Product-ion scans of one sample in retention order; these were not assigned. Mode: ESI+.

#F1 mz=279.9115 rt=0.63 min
262.165 : 8
262.125 : 3
262.110 : 2
220.118 : 4
218.138 : 100
194.138 : 8
174.112 : 4
160.095 : 3
136.060 : 2
132.101 : 12
130.086 : 4
112.075 : 4
84.079 : 2

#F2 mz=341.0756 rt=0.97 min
341.075 : 33
261.118 : 100
217.091 : 2

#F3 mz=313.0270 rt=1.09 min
313.026 : 100
252.083 : 3
251.080 : 37
234.072 : 5
233.069 : 75
231.054 : 4
207.054 : 9
163.027 : 4

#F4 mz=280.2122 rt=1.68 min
280.216 : 100
262.201 : 12
234.098 : 1
220.082 : 1
204.159 : 40
186.148 : 1
146.117 : 4
128.104 : 3

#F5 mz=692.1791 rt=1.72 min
689.488 : 6
677.264 : 7
653.466 : 6
642.379 : 6
615.932 : 6
467.356 : 7
384.713 : 7
383.865 : 6
357.052 : 100
346.202 : 6
303.118 : 6
277.096 : 9
261.130 : 14
193.052 : 6
84.968 : 7
79.058 : 6
78.114 : 5
60.934 : 5

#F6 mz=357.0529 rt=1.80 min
357.051 : 100
339.157 : 3
311.162 : 2
295.105 : 5
277.095 : 95
265.129 : 4
251.079 : 4
233.069 : 6
228.096 : 2
207.052 : 3
183.112 : 4
85.028 : 2
84.080 : 3

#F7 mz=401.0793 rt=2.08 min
401.078 : 100
322.124 : 9
321.121 : 89
277.095 : 6
233.069 : 2

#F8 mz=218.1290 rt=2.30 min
218.131 : 100
203.104 : 3
201.067 : 2
200.105 : 3
200.071 : 6
190.085 : 3
187.086 : 36
182.117 : 2
177.102 : 5
172.075 : 2
163.086 : 2
161.070 : 4
159.091 : 28
158.117 : 31
158.060 : 2
150.055 : 3
146.060 : 6
142.122 : 3
140.107 : 2
125.070 : 23
118.065 : 3
114.066 : 3
99.091 : 20
97.076 : 44
86.096 : 4
70.065 : 2
58.065 : 3
56.049 : 80

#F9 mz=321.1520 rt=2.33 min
321.150 : 100
304.144 : 10
303.140 : 77
246.169 : 2
190.143 : 3

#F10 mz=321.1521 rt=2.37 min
321.150 : 100
304.144 : 9
303.141 : 78

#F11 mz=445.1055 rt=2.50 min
445.104 : 100
366.151 : 12
365.147 : 64
321.121 : 3
277.095 : 2

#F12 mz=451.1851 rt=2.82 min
433.159 : 100
433.119 : 58
392.120 : 37
391.153 : 40
359.154 : 35
342.416 : 35
340.306 : 37
228.009 : 35
201.200 : 36
156.076 : 37
143.924 : 32
133.086 : 38
128.071 : 40
121.903 : 31
102.949 : 30
102.892 : 35
89.060 : 85
83.098 : 30
66.988 : 30
58.034 : 28

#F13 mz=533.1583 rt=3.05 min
533.156 : 100
455.205 : 1
454.203 : 8
453.200 : 35
435.190 : 1
409.174 : 2
365.148 : 1
321.122 : 1
303.111 : 1
277.095 : 2
251.080 : 1
233.069 : 1

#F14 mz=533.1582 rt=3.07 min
533.156 : 100
455.204 : 1
454.203 : 7
453.200 : 34
435.189 : 1
409.174 : 2
365.147 : 1
321.121 : 1
303.111 : 1
277.095 : 2
251.080 : 1
233.069 : 1

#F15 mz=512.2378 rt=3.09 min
392.228 : 3
369.125 : 5
348.200 : 100
304.174 : 10
246.134 : 4
216.123 : 4
184.133 : 2
89.059 : 2
84.081 : 2

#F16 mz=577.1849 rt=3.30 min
499.215 : 2
498.214 : 22
497.316 : 6
497.283 : 10
497.211 : 100
497.135 : 3
479.215 : 3
453.199 : 9
409.174 : 3
365.148 : 2
347.137 : 3
321.121 : 4
303.111 : 6
277.095 : 11
233.069 : 2
152.143 : 19
135.116 : 5

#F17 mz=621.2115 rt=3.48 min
621.208 : 100
543.256 : 2
542.254 : 9
541.251 : 36
523.240 : 2
498.230 : 1
497.225 : 4
453.199 : 1
391.164 : 1
365.147 : 1
347.137 : 2
321.121 : 3
303.111 : 1
277.095 : 4
233.069 : 1

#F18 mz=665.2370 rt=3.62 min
665.236 : 72
640.704 : 14
586.279 : 100
585.271 : 41
568.263 : 20
542.252 : 21
516.250 : 13
382.255 : 12
330.075 : 12
199.995 : 12
196.084 : 12
100.046 : 11
84.984 : 11
54.912 : 11

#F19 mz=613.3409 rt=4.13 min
613.339 : 100

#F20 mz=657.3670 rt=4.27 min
657.365 : 100

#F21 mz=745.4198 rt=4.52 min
745.584 : 3
745.416 : 100

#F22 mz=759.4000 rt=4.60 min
759.397 : 100
703.396 : 1
702.386 : 1
701.387 : 3
482.450 : 1
299.293 : 1
214.217 : 1
167.184 : 1
127.958 : 1

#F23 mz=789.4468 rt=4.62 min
789.623 : 3
789.442 : 100

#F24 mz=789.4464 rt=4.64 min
789.625 : 3
789.566 : 4
789.443 : 100

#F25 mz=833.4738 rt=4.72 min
833.666 : 4
833.602 : 5
833.469 : 100

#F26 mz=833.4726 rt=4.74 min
833.665 : 3
833.468 : 100

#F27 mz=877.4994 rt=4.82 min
877.707 : 3
877.495 : 100

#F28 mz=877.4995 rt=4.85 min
877.495 : 100

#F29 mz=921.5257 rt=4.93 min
921.520 : 100
637.507 : 1

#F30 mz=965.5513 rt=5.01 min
965.792 : 4
965.713 : 4
965.546 : 100

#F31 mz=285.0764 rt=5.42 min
285.075 : 100
270.051 : 1

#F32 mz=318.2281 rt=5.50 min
318.229 : 80
301.220 : 15
301.118 : 2
300.217 : 42
258.178 : 13
258.110 : 2
257.174 : 67
231.160 : 2
229.143 : 6
214.180 : 7
107.089 : 5
106.086 : 61
89.079 : 4
88.075 : 100
70.065 : 4

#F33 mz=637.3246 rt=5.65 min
605.701 : 3
568.849 : 4
512.235 : 17
469.255 : 17
466.477 : 3
368.952 : 4
344.172 : 100
343.164 : 26
337.341 : 3
279.311 : 3
232.901 : 3
137.049 : 3

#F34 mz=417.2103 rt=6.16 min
417.205 : 100
345.187 : 67
273.167 : 2

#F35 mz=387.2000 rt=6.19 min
387.197 : 100
370.191 : 2
369.187 : 2
330.196 : 1
329.193 : 2
231.083 : 1

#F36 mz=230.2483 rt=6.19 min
230.247 : 100
212.237 : 4

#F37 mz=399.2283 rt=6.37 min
399.231 : 100
383.998 : 3
381.275 : 3
381.182 : 2
340.235 : 2
323.234 : 7
305.220 : 8
293.185 : 2
290.199 : 3
282.193 : 2
278.196 : 1
265.190 : 4
264.182 : 3
263.174 : 2
254.082 : 7
253.079 : 3
247.179 : 4
237.159 : 2
223.179 : 2
220.157 : 2
206.140 : 4
205.134 : 2
202.146 : 6
189.138 : 2
188.130 : 3
175.122 : 3
168.101 : 4
137.927 : 2

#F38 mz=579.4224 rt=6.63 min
333.246 : 61
332.243 : 86
274.201 : 100

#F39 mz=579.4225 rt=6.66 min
390.284 : 28
332.242 : 82
274.201 : 100
216.159 : 38

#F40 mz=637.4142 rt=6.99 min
637.411 : 100

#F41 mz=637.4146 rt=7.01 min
637.412 : 100

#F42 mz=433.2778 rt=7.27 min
433.276 : 100
432.264 : 22

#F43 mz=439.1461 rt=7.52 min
237.104 : 2
236.101 : 7
235.097 : 62
209.098 : 3
208.094 : 10
207.091 : 100
206.083 : 6
205.055 : 6
190.065 : 10
180.080 : 11
178.077 : 3

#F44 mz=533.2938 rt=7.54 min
533.287 : 100
461.271 : 67
389.250 : 5

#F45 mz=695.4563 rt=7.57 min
695.603 : 3
695.453 : 100

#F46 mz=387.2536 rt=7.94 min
384.002 : 20
369.244 : 100
356.318 : 15
351.233 : 49
341.250 : 10
341.214 : 10
341.115 : 22
338.306 : 10
333.223 : 19
327.232 : 18
323.238 : 16
311.201 : 28
309.224 : 16
298.237 : 88
294.781 : 10
280.227 : 18
269.191 : 19
257.191 : 16
233.153 : 51
227.145 : 14
215.144 : 14
214.253 : 10
191.143 : 15
175.113 : 14
174.113 : 27
163.149 : 14
121.101 : 11
95.086 : 16

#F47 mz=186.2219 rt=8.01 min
186.221 : 100
186.042 : 1

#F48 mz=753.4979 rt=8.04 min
753.494 : 100

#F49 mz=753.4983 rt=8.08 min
753.663 : 3
753.494 : 100

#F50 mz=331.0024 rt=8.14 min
329.007 : 19
319.047 : 27
270.243 : 77
256.930 : 21
240.285 : 27
203.081 : 19
163.799 : 18
146.080 : 20
140.993 : 18
116.994 : 19
98.984 : 100
95.013 : 17
84.953 : 16
81.886 : 18
81.084 : 19
70.888 : 18

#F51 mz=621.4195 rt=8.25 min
621.417 : 100

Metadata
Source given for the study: environmental samples
Mass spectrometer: LTQ Orbitrap Elite
Material: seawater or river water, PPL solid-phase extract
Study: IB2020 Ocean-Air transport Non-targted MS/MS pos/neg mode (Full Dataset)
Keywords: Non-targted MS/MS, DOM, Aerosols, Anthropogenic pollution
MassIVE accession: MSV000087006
